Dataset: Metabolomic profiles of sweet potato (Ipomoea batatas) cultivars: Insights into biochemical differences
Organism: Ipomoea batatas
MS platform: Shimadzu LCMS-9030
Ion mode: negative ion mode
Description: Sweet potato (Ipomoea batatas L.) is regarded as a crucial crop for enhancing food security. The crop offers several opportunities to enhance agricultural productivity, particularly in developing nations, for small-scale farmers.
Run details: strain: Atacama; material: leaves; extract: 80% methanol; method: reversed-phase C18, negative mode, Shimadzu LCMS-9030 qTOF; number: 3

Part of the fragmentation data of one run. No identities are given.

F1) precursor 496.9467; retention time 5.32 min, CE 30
dominant:
314.0403, 416.9901
major:
335.0261

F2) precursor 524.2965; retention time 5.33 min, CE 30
dominant:
432.2478

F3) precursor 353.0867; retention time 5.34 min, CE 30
dominant:
191.0552

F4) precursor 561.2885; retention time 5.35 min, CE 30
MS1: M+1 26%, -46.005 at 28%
dominant:
279.1982
major:
133.0286, 161.0246
minor:
183.8886

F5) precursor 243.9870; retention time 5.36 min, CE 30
dominant:
242.0210
major:
226.0282

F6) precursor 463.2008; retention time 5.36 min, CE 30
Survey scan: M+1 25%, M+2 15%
dominant:
177.0399, 256.9995, 463.2041
major:
161.0250, 300.0268

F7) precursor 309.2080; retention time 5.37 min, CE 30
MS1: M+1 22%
dominant:
241.3913

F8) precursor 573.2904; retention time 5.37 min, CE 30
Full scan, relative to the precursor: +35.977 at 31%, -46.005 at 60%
dominant:
291.1955
minor:
330.1456

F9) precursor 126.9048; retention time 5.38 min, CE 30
dominant:
126.9039

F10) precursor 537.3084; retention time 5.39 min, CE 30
dominant:
145.0286, 375.0703, 505.2793
major:
413.2384, 431.2421
minor:
285.2052

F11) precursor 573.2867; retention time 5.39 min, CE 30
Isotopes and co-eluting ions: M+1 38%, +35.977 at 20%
dominant:
291.1955, 505.2811
major:
413.2333

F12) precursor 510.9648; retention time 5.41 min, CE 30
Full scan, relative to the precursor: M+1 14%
dominant:
431.0042
major:
313.0367

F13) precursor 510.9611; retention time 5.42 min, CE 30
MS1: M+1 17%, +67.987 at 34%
dominant:
431.0082
minor:
236.5914, 313.0327

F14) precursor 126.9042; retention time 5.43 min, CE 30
dominant:
126.9045

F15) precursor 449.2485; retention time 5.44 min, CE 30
dominant:
161.0225, 162.0272
major:
163.0279
minor:
432.0118

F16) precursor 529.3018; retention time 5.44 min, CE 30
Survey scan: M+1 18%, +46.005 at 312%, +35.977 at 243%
dominant:
293.2142

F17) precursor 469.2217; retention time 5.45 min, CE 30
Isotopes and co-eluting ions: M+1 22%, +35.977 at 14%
dominant:
161.0246, 469.2199
major:
179.0332
minor:
425.2286

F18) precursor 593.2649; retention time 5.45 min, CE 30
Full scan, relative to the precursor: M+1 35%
dominant:
593.2659

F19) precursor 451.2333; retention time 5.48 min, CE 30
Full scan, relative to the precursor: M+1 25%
dominant:
162.0264, 174.0166

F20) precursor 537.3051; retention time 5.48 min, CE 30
dominant:
145.0287, 375.0693, 469.2203
major:
163.0386, 413.2370, 431.2459
minor:
505.2834

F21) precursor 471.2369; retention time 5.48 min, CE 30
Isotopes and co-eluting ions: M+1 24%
dominant:
161.0245, 471.2393

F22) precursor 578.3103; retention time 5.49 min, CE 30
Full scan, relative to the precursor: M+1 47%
dominant:
171.0061, 578.3144

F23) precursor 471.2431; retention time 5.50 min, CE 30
dominant:
161.0256, 179.0374

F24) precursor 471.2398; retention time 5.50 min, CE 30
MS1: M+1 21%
dominant:
471.2358
minor:
420.6934

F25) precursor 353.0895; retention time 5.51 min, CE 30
dominant:
191.0555

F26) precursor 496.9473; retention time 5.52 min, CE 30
dominant:
314.0443, 416.9890

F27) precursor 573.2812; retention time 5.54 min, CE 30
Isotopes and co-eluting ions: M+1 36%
dominant:
505.2812
major:
145.0294, 431.2460
minor:
375.0669, 413.2336

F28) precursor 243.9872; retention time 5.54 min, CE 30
dominant:
149.0086, 242.0217

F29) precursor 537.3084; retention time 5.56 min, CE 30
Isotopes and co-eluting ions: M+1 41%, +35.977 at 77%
dominant:
145.0287, 375.0688, 431.2457
major:
413.2324, 505.2804
minor:
197.9007

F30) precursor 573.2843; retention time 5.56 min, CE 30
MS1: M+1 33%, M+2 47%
dominant:
505.2816
major:
145.0289, 413.2354, 431.2428

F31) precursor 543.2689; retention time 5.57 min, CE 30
dominant:
145.0279, 507.2962

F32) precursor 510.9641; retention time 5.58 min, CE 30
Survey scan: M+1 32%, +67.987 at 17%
dominant:
431.0064
minor:
313.0333, 415.9836

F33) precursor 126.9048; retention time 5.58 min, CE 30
dominant:
126.9046

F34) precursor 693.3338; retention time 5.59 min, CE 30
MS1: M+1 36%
dominant:
249.1859, 397.1340
major:
415.1482
minor:
235.0780

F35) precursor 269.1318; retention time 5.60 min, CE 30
dominant:
116.8091

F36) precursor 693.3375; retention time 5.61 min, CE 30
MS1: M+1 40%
dominant:
397.1362
major:
249.1869
minor:
159.1853

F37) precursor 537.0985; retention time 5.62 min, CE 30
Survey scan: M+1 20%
dominant:
375.0706
major:
145.0290, 201.0180
minor:
431.2521

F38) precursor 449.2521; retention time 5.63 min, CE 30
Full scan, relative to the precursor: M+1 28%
dominant:
161.0239
major:
287.2242
minor:
152.9959, 247.5806

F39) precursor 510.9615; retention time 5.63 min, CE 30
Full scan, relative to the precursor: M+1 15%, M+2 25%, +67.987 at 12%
dominant:
431.0058
major:
313.0355

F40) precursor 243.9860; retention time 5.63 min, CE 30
dominant:
242.0214

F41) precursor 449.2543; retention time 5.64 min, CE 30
dominant:
161.0244

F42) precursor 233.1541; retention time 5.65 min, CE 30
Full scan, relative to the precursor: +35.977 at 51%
dominant:
233.1535

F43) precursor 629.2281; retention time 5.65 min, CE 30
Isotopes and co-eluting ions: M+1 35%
dominant:
468.1785
major:
313.1162, 629.2260

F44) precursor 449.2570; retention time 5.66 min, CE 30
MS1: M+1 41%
dominant:
161.0241
major:
152.9967

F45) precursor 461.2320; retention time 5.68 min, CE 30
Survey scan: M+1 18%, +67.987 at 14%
dominant:
293.2123
major:
275.1982
minor:
254.9889

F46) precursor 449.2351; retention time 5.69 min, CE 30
dominant:
152.9951
major:
161.0229
minor:
134.0365

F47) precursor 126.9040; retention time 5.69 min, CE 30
dominant:
126.9053

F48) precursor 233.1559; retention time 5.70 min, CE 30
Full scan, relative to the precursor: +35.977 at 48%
dominant:
233.1521

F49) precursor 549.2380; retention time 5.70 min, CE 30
dominant:
549.2382
major:
225.0061
minor:
372.9601

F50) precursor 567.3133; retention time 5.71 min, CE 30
dominant:
161.0261, 567.3160

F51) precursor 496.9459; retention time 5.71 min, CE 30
dominant:
416.9904
major:
314.0421
